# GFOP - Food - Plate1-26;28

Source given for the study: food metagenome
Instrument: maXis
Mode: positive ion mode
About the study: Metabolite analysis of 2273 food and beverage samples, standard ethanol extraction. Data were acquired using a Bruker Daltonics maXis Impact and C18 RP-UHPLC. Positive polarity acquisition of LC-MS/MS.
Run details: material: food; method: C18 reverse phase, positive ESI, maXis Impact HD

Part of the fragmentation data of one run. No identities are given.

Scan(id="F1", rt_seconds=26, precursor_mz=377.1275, data=[(107.060, 2), (127.032, 15), (148.038, 10), (149.047, 18), (180.011, 23), (184.091, 3), (215.080, 4), (216.087, 3), (228.056, 3), (240.078, 5), (241.084, 97), (242.088, 15), (256.054, 7), (274.064, 100), (275.066, 15), (276.062, 4), (333.137, 27), (334.139, 4)])

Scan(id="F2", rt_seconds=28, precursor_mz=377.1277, data=[(95.058, 3), (127.032, 21), (148.039, 11), (149.047, 17), (180.011, 22), (184.090, 3), (215.081, 3), (228.059, 4), (240.076, 4), (241.084, 98), (242.088, 15), (256.054, 6), (257.059, 2), (274.064, 100), (275.068, 16), (276.061, 5), (333.137, 25), (334.144, 3)])

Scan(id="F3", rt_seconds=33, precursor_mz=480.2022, data=[(120.081, 100), (121.084, 9), (149.057, 5), (166.086, 74), (167.091, 6), (168.091, 6), (339.129, 5), (478.271, 11)])

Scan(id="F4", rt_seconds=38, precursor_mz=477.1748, data=[(128.002, 10), (164.024, 5), (182.036, 10), (218.071, 8), (236.082, 19), (242.098, 11), (257.102, 6), (257.136, 5), (258.071, 25), (276.075, 100), (277.077, 13), (294.085, 46), (295.092, 7), (411.141, 6), (459.166, 10), (477.173, 31)])

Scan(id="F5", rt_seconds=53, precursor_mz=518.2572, data=[(146.060, 8), (188.069, 100), (189.074, 12), (205.096, 34), (259.107, 6), (317.033, 5), (337.100, 12), (425.119, 5)])

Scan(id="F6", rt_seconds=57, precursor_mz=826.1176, data=[(188.070, 28), (189.073, 3), (205.097, 19), (206.099, 2), (622.029, 100), (623.032, 17), (624.035, 3)])

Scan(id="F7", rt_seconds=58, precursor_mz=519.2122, data=[(146.060, 10), (159.089, 6), (188.069, 100), (189.073, 17), (205.099, 25), (206.098, 5), (337.110, 4)])

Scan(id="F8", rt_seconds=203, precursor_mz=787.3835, data=[(199.107, 21), (201.118, 9), (227.103, 100), (228.104, 14), (298.139, 44), (298.175, 22), (299.146, 13), (326.172, 53), (327.176, 9), (409.209, 43), (427.182, 78), (428.186, 24), (480.250, 13), (498.265, 23), (526.252, 51), (527.255, 12), (587.303, 46), (588.303, 16), (609.288, 23), (627.294, 26), (628.299, 15), (680.322, 29)])

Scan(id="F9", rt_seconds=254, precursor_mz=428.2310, data=[(89.057, 8), (133.086, 6), (177.114, 6), (251.077, 5), (277.093, 5), (321.116, 5), (403.207, 5), (403.716, 5), (425.222, 32), (425.721, 20), (428.230, 100)])

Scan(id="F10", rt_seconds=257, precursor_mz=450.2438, data=[(89.060, 8), (218.098, 5), (425.209, 5), (447.235, 25), (447.730, 14), (450.243, 100)])

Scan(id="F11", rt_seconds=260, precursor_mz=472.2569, data=[(133.089, 5), (144.076, 5), (166.090, 8), (221.137, 4), (257.069, 7), (275.077, 10), (469.250, 18), (469.754, 6), (472.257, 100)])

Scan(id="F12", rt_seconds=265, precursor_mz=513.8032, data=[(89.061, 47), (133.085, 100), (144.077, 48), (333.058, 36)])

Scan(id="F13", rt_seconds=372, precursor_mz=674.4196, data=[(186.069, 3), (201.092, 16), (202.098, 4), (244.068, 3), (245.082, 100), (246.087, 19), (247.083, 6)])

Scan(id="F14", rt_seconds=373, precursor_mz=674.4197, data=[(142.018, 4), (186.071, 7), (201.091, 12), (202.103, 4), (245.082, 100), (246.085, 27), (247.077, 4)])

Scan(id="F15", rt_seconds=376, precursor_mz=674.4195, data=[(186.068, 4), (201.091, 13), (202.099, 4), (228.078, 2), (245.083, 100), (246.087, 19), (247.080, 4)])

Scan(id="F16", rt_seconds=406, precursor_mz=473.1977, data=[(81.070, 4), (95.086, 4), (98.985, 4), (105.069, 3), (109.101, 4), (123.114, 4), (124.016, 3), (133.101, 2), (135.117, 3), (154.943, 3), (155.011, 5), (161.133, 3), (173.020, 3), (190.957, 3), (210.969, 2), (228.979, 5), (263.235, 4), (306.279, 24), (337.200, 5), (337.274, 100), (471.265, 2), (473.198, 16)])

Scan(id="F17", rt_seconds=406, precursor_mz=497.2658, data=[(120.967, 6), (154.942, 3), (172.951, 3), (190.962, 3), (195.002, 12), (210.969, 3), (228.979, 5), (246.985, 4), (337.205, 13), (337.274, 22), (338.276, 7), (377.266, 3), (417.173, 7), (439.221, 8), (455.186, 12), (457.233, 74), (458.200, 3), (458.236, 13), (473.197, 100), (474.201, 28), (475.204, 4), (491.210, 4)])

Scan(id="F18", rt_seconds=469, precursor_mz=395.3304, data=[(128.068, 6), (157.100, 7), (199.149, 6), (322.309, 8), (324.325, 100), (325.325, 12), (377.319, 12), (378.326, 5)])

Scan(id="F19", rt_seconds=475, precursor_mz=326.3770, data=[(186.222, 22), (326.377, 100)])

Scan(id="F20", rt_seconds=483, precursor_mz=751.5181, data=[(291.232, 3), (579.532, 4), (751.519, 100)])

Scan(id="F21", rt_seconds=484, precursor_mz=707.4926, data=[(133.085, 2), (184.071, 3), (707.492, 100)])

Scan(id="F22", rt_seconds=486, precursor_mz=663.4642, data=[(622.026, 4), (663.466, 100)])

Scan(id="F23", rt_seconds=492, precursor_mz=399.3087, data=[(175.015, 8), (231.080, 7), (311.294, 15), (324.326, 20), (325.328, 5), (399.309, 100)])

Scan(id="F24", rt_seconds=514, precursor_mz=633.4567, data=[(495.409, 14), (631.389, 5), (633.455, 100)])

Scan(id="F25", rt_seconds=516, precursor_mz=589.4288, data=[(589.430, 100)])

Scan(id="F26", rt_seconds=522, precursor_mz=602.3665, data=[(309.275, 14), (310.283, 4), (599.422, 5), (602.366, 100)])

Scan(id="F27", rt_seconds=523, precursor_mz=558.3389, data=[(309.277, 19), (310.286, 6), (558.338, 100)])

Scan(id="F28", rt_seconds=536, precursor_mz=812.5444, data=[(184.073, 100), (185.076, 6), (309.281, 3), (686.609, 5), (687.616, 3), (812.545, 19)])

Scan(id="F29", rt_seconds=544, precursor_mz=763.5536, data=[(184.073, 9), (298.273, 4), (575.494, 2), (662.609, 2), (663.610, 3), (664.623, 11), (665.637, 4), (763.553, 100)])

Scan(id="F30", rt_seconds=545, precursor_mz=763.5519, data=[(184.073, 11), (662.607, 6), (664.616, 14), (665.627, 8), (763.553, 100)])
